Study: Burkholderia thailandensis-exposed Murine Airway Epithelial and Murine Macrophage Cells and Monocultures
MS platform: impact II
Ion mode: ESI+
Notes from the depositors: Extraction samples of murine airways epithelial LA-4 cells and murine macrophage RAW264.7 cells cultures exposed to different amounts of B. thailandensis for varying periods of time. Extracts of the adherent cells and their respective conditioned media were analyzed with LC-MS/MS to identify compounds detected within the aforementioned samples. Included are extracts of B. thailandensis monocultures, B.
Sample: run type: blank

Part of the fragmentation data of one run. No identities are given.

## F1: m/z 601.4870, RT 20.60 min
- 179.002|100
- 194.997|48
- 601.486|47
- 164.986|47
- 180.981|26
- 197.012|18
- 210.992|12
- 213.007|11
- 229.002|8
- 249.080|7
- 198.992|6
- 214.987|6
- 267.090|4
- 182.996|3

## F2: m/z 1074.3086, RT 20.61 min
- 355.071|100
- 371.102|35
- 281.052|26
- 341.018|23
- 359.030|22
- 1074.304|22
- 299.062|21
- 223.064|19
- 429.090|18
- 73.048|14
- 445.120|14
- 285.011|10
- 267.000|10
- 297.082|6

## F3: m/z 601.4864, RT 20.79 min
- 179.002|100
- 601.486|51
- 194.997|47
- 164.986|47
- 180.981|26
- 197.012|21
- 213.007|12
- 210.992|12
- 229.002|8
- 198.992|7
- 249.080|6
- 214.987|5
- 267.090|4
- 263.096|3

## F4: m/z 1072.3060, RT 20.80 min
- 355.070|100
- 371.102|35
- 1072.306|29
- 341.018|27
- 281.051|25
- 359.028|23
- 429.089|22
- 299.062|21
- 223.064|18
- 445.121|14
- 73.047|12
- 285.011|11
- 225.044|6
- 1038.270|5

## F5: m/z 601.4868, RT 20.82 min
- 179.001|100
- 601.486|52
- 194.996|48
- 164.986|47
- 180.981|26
- 197.012|20
- 213.007|12
- 210.992|12
- 229.002|9
- 249.080|7
- 198.992|6
- 214.986|5
- 267.090|4
- 182.996|3

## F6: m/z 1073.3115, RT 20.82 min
- 355.070|100
- 371.102|36
- 341.018|24
- 1073.308|24
- 281.052|22
- 359.030|21
- 299.063|21
- 429.090|18
- 223.064|17
- 445.120|13
- 73.047|13
- 285.010|10
- 266.999|10
- 297.083|6

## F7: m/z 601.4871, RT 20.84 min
- 179.001|100
- 601.485|49
- 164.986|46
- 194.996|45
- 180.981|27
- 197.012|19
- 210.991|12
- 213.007|11
- 229.002|9
- 249.080|7
- 198.991|5
- 214.987|5
- 267.091|3
- 166.984|3

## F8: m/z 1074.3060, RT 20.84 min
- 355.070|100
- 371.101|39
- 281.052|25
- 341.019|25
- 1074.305|24
- 359.029|23
- 223.065|21
- 299.062|21
- 429.089|19
- 73.048|16
- 445.121|15
- 267.000|11
- 285.010|9
- 221.085|7

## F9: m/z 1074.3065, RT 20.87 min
- 355.070|100
- 371.101|37
- 281.051|31
- 341.018|28
- 1074.304|27
- 359.029|23
- 223.064|23
- 299.063|22
- 429.089|20
- 445.121|15
- 267.000|15
- 73.047|13
- 285.010|10
- 1038.271|6

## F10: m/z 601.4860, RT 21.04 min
- 179.001|100
- 601.485|54
- 194.996|48
- 164.986|48
- 180.981|26
- 197.012|20
- 210.991|13
- 213.007|12
- 229.001|9
- 249.080|7
- 198.991|7
- 214.987|5
- 267.090|4
- 182.996|4

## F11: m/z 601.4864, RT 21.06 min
- 179.001|100
- 601.485|48
- 194.996|46
- 164.986|45
- 180.981|25
- 197.012|20
- 213.007|12
- 210.991|12
- 229.002|9
- 249.079|7
- 198.991|6
- 214.986|4
- 267.091|3
- 182.995|3

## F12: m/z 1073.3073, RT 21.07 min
- 355.070|100
- 371.102|37
- 281.052|24
- 1073.306|24
- 359.029|24
- 341.018|21
- 299.062|20
- 223.064|19
- 429.089|17
- 73.047|13
- 445.119|13
- 266.999|11
- 285.010|10
- 221.084|7

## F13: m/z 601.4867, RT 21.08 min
- 179.001|100
- 601.485|52
- 164.986|47
- 194.996|45
- 180.981|25
- 197.012|19
- 210.991|12
- 213.007|11
- 229.002|10
- 198.991|7
- 249.079|7
- 214.986|5
- 267.090|3
- 182.996|3

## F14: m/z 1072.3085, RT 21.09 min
- 355.070|100
- 371.101|34
- 1072.305|27
- 359.030|25
- 341.018|24
- 281.052|23
- 299.063|22
- 429.089|19
- 223.065|19
- 445.120|15
- 285.010|12
- 73.047|11
- 149.046|9
- 297.082|7

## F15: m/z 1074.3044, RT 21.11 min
- 355.070|100
- 371.102|36
- 341.018|25
- 281.052|24
- 359.029|23
- 1074.306|23
- 299.062|22
- 223.064|21
- 429.090|19
- 445.121|15
- 285.010|12
- 73.047|11
- 267.001|10
- 149.045|8

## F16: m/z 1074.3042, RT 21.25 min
- 355.070|100
- 371.102|34
- 281.052|30
- 341.019|26
- 1074.304|24
- 223.064|22
- 359.028|22
- 429.089|20
- 299.063|19
- 445.121|15
- 73.047|15
- 267.000|13
- 285.010|9
- 149.045|8

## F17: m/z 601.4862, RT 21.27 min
- 179.002|100
- 601.486|50
- 194.996|46
- 164.986|45
- 180.981|26
- 197.012|19
- 213.007|11
- 210.992|11
- 229.002|9
- 198.991|7
- 249.080|6
- 214.987|5
- 267.090|3
- 263.095|3

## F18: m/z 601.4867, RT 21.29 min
- 179.002|100
- 601.485|51
- 194.996|46
- 164.986|46
- 180.981|26
- 197.012|19
- 210.992|12
- 213.007|12
- 229.002|8
- 249.080|6
- 198.991|6
- 214.987|4
- 267.091|3
- 263.096|3

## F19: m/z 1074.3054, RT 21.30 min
- 355.070|100
- 371.102|36
- 281.052|28
- 341.018|25
- 1074.304|24
- 359.030|24
- 223.065|21
- 299.062|20
- 429.089|20
- 445.120|17
- 73.047|16
- 267.000|12
- 285.011|10
- 221.085|5

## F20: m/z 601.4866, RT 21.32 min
- 179.002|100
- 601.486|51
- 194.996|47
- 164.986|47
- 180.981|27
- 197.012|20
- 213.007|11
- 210.992|11
- 229.002|8
- 249.080|7
- 198.992|6
- 214.987|4
- 267.090|4
- 182.996|3

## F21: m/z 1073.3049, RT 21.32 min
- 355.071|100
- 371.102|36
- 281.052|24
- 341.018|24
- 359.030|24
- 299.063|22
- 223.065|20
- 429.090|19
- 445.119|16
- 73.048|12
- 285.011|11
- 267.000|10
- 149.046|7
- 225.043|6

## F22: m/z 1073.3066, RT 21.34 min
- 355.070|100
- 371.102|35
- 341.018|25
- 1073.307|24
- 359.029|23
- 299.062|22
- 281.051|22
- 223.065|20
- 429.089|18
- 445.120|14
- 73.048|13
- 285.010|10
- 267.000|8
- 297.084|6

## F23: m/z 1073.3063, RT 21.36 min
- 355.071|100
- 371.102|40
- 281.052|28
- 341.018|24
- 359.030|23
- 299.062|21
- 223.064|19
- 429.090|18
- 445.120|14
- 266.999|12
- 73.047|12
- 285.010|9
- 297.084|6
- 225.044|5

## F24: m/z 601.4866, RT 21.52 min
- 179.001|100
- 601.485|52
- 194.996|48
- 164.986|45
- 180.981|26
- 197.012|20
- 210.991|11
- 213.007|11
- 229.002|9
- 249.080|7
- 198.991|5
- 214.986|5
- 267.090|3
- 182.995|3

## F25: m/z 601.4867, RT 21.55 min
- 179.002|100
- 601.486|60
- 194.997|49
- 164.986|48
- 180.981|27
- 197.012|19
- 210.992|12
- 213.007|11
- 229.002|8
- 249.080|8
- 198.992|6
- 214.986|4
- 267.091|3
- 182.996|3

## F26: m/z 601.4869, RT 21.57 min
- 179.002|100
- 601.486|51
- 194.997|46
- 164.986|46
- 180.981|27
- 197.012|19
- 210.991|11
- 213.007|11
- 249.080|8
- 229.002|7
- 198.992|6
- 214.987|4
- 267.091|3
- 263.095|3

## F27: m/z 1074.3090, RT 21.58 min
- 355.070|100
- 371.103|38
- 281.051|25
- 341.018|25
- 359.029|23
- 429.089|20
- 299.062|20
- 223.064|19
- 445.120|15
- 73.047|13
- 266.999|10
- 149.045|8
- 285.010|8
- 297.083|8

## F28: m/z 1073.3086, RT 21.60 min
- 355.070|100
- 371.102|32
- 281.052|28
- 341.018|27
- 359.029|20
- 299.062|19
- 429.089|18
- 223.065|18
- 445.121|14
- 73.047|12
- 267.000|11
- 147.066|11
- 285.010|10
- 297.082|6

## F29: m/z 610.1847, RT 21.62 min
- 355.069|100
- 73.047|83
- 610.183|80
- 221.084|66
- 266.999|50
- 147.066|48
- 281.051|44
- 285.009|42
- 299.061|34
- 149.045|34
- 239.095|29
- 400.985|15
- 326.965|9
- 418.997|8

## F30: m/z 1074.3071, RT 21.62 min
- 355.070|100
- 371.101|38
- 281.051|30
- 1074.304|25
- 341.018|25
- 359.029|23
- 299.062|23
- 223.064|22
- 429.089|21
- 445.120|18
- 266.999|12
- 73.047|12
- 285.010|10
- 147.066|8

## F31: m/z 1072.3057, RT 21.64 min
- 355.070|100
- 371.102|32
- 341.018|27
- 281.051|27
- 1072.304|23
- 223.064|21
- 359.029|20
- 429.089|18
- 299.062|18
- 73.047|15
- 266.999|13
- 445.120|12
- 285.011|10
- 297.083|7

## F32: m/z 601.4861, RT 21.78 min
- 179.001|100
- 601.485|56
- 164.986|48
- 194.996|45
- 180.981|26
- 197.012|19
- 210.991|12
- 213.007|10
- 249.080|8
- 229.002|7
- 198.991|6
- 214.986|4
- 267.090|3
- 263.095|3

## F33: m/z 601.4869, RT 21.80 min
- 179.002|100
- 601.486|55
- 164.986|47
- 194.997|45
- 180.981|26
- 197.012|18
- 210.992|11
- 213.007|9
- 165.986|8
- 249.080|8
- 229.002|7
- 198.992|6
- 214.987|4
- 267.091|3

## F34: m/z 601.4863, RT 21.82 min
- 179.002|100
- 601.486|59
- 164.986|48
- 194.997|45
- 180.981|26
- 197.012|18
- 210.992|11
- 213.007|9
- 249.080|7
- 229.003|7
- 198.991|5
- 214.987|4
- 267.090|3
- 263.096|3

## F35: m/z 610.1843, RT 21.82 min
- 355.071|100
- 610.184|83
- 73.048|67
- 221.085|47
- 267.000|39
- 281.052|37
- 285.011|37
- 147.067|36
- 149.046|32
- 299.063|29
- 239.096|28
- 400.985|13
- 167.057|7
- 418.997|7

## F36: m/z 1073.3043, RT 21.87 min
- 355.071|100
- 371.101|36
- 281.052|25
- 299.062|24
- 341.018|23
- 223.064|23
- 359.029|20
- 429.090|20
- 73.047|15
- 445.122|14
- 285.010|10
- 266.999|10
- 149.046|10
- 225.044|5

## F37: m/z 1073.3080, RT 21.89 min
- 355.071|100
- 371.102|31
- 281.052|29
- 359.030|26
- 341.019|25
- 299.063|22
- 223.065|22
- 429.091|19
- 73.047|18
- 285.012|14
- 445.120|10
- 149.046|10
- 225.044|5

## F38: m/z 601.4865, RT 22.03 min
- 179.002|100
- 601.486|58
- 164.986|51
- 194.996|47
- 180.981|27
- 197.012|18
- 210.991|10
- 213.007|9
- 249.079|8
- 165.986|8
- 195.996|8
- 229.002|6
- 198.991|5
- 267.090|4

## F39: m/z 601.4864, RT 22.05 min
- 179.002|100
- 601.486|65
- 164.986|50
- 194.997|47
- 180.981|27
- 197.012|18
- 210.992|10
- 213.007|9
- 249.080|9
- 195.997|8
- 165.986|8
- 229.002|6
- 198.991|5
- 214.987|3

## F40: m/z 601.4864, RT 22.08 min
- 179.002|100
- 601.486|61
- 164.986|50
- 194.996|48
- 180.981|28
- 197.012|18
- 210.991|11
- 213.007|9
- 249.080|8
- 165.986|8
- 195.997|8
- 229.002|6
- 198.991|5
- 214.987|4

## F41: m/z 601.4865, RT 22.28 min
- 179.002|100
- 601.486|62
- 164.986|52
- 194.996|46
- 180.981|27
- 197.012|17
- 210.991|10
- 249.080|9
- 165.986|9
- 195.997|8
- 213.007|8
- 229.002|5
- 198.992|4
- 214.986|3

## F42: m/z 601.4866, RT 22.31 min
- 179.002|100
- 601.486|63
- 164.986|50
- 194.997|46
- 180.981|27
- 197.012|18
- 210.991|10
- 213.007|9
- 165.986|8
- 249.080|8
- 195.997|8
- 229.002|5
- 198.992|5
- 267.091|3

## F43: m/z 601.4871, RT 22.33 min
- 179.002|100
- 601.486|58
- 164.986|50
- 194.997|46
- 180.981|27
- 197.012|17
- 210.991|10
- 213.007|8
- 249.080|8
- 195.997|8
- 165.986|8
- 229.002|5
- 198.991|5
- 214.987|3

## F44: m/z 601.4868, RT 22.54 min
- 179.002|100
- 601.485|69
- 164.986|50
- 194.996|45
- 180.981|26
- 197.012|18
- 210.991|10
- 213.007|8
- 249.080|8
- 195.997|8
- 165.986|8
- 229.002|5
- 198.992|5
- 214.987|3

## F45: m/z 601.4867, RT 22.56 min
- 179.002|100
- 601.485|62
- 164.986|50
- 194.997|47
- 180.981|27
- 197.012|17
- 210.992|10
- 213.007|9
- 165.986|8
- 249.080|8
- 195.997|8
- 229.003|6
- 198.992|5
- 267.091|4

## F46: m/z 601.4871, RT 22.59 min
- 179.001|100
- 601.485|54
- 164.986|49
- 194.996|48
- 180.981|28
- 197.012|18
- 210.991|10
- 213.007|9
- 165.986|8
- 195.997|8
- 249.079|8
- 229.002|6
- 198.991|5
- 267.090|4

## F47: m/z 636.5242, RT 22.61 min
- 179.002|100
- 601.485|70
- 194.997|45
- 164.986|35
- 197.012|25
- 180.980|21
- 249.079|16
- 229.001|15
- 213.006|15
- 267.090|10
- 263.095|7
- 281.106|6
- 137.008|3

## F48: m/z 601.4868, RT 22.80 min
- 179.002|100
- 601.487|59
- 194.997|49
- 164.986|43
- 180.982|27
- 197.012|27
- 213.008|17
- 229.003|14
- 249.081|5

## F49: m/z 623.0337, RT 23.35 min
- 540.006|100
- 393.971|60
- 477.990|58
- 475.993|40
- 455.987|39
- 413.977|37
- 331.955|35
- 558.017|32
- 415.972|28
- 351.960|24
- 289.944|23
- 269.937|18
- 125.992|14
- 291.939|13
